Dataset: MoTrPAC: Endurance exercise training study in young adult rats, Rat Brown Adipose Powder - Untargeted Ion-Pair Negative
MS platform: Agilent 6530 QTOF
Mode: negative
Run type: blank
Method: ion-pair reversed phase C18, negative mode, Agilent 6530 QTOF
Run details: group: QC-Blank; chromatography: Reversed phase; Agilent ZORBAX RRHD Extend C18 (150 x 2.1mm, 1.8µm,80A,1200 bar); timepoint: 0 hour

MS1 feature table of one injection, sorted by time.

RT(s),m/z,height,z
447,669.005,3.5e3,-
447,443.949,1.8e3,-
447,559.946,1.5e3,-
447,426.980,1.5e3,-
447,552.909,1.4e3,-
447,384.927,1.4e3,-
447,605.978,1.3e3,-
447,511.944,1.3e3,-
447,590.978,1.3e3,-
448,358.966,2.5e3,-
448,638.971,2.5e3,-
448,119.036,2.4e3,-
448,416.936,2.1e3,-
448,642.938,1.8e3,-
448,698.942,1.8e3,-
448,441.038,1.7e3,-
448,396.876,1.5e3,-
448,648.975,1.3e3,-
448,349.986,1.3e3,-
449,564.981,2.5e3,-
449,401.965,2.1e3,-
449,517.958,1.9e3,-
449,614.980,1.5e3,-
449,183.006,1.4e3,-
449,307.996,1.3e3,-
449,444.963,1.3e3,-
450,593.020,2.7e3,-
450,128.950,2.5e3,-
450,646.959,1.8e3,-
450,599.961,1.7e3,-
450,543.950,1.4e3,-
450,624.953,1.4e3,-
450,320.972,1.3e3,-
451,658.940,2.2e3,-
451,620.999,2.0e3,-
451,526.968,1.8e3,-
451,373.012,1.6e3,-
451,654.149,1.5e3,-
451,744.989,1.5e3,-
451,614.924,1.3e3,-
452,464.016,2.8e3,-
452,475.124,2.1e3,-
452,457.997,1.4e3,-
453,277.182,2.0e3,-
453,210.927,1.5e3,-
453,239.947,1.5e3,-
453,127.002,1.4e3,-
453,361.188,1.3e3,-
454,662.989,3.5e3,-
454,481.987,2.7e3,-
454,225.995,1.5e3,-
454,332.995,1.3e3,-
455,131.945,4.1e3,-
455,472.147,3.9e3,1
455,538.998,3.7e3,-
455,341.998,2.2e3,-
455,142.021,2.0e3,-
455,644.989,2.0e3,-
455,542.193,1.7e3,-
455,452.938,1.6e3,-
455,642.945,1.5e3,-
455,265.009,1.3e3,-
456,704.976,2.8e3,-
456,401.956,2.0e3,-
456,492.948,1.9e3,-
456,470.911,1.6e3,-
456,431.989,1.6e3,-
456,459.969,1.5e3,-
456,410.935,1.4e3,-
457,425.034,3.1e3,-
457,551.029,2.4e3,-
457,536.915,1.7e3,-
457,1052.947,1.6e3,-
457,339.000,1.6e3,-
457,499.136,1.5e3,-
457,514.121,1.5e3,-
457,421.202,1.4e3,-
457,762.963,1.4e3,-
457,321.950,1.4e3,-
458,545.014,4.4e3,-
458,524.973,2.7e3,-
458,343.033,2.5e3,-
458,496.162,2.4e3,-
458,261.030,2.2e3,-
458,373.174,1.9e3,-
458,474.144,1.9e3,-
458,188.019,1.8e3,-
458,581.139,1.7e3,-
458,618.180,1.7e3,-
458,277.029,1.7e3,-
458,508.982,1.5e3,-
459,460.191,3.4e3,-
459,578.165,2.9e3,-
459,710.994,2.8e3,-
459,457.150,2.7e3,1
459,345.016,2.6e3,-
459,476.965,2.6e3,-
459,588.006,2.4e3,-
459,103.041,2.3e3,-
459,435.952,1.7e3,-
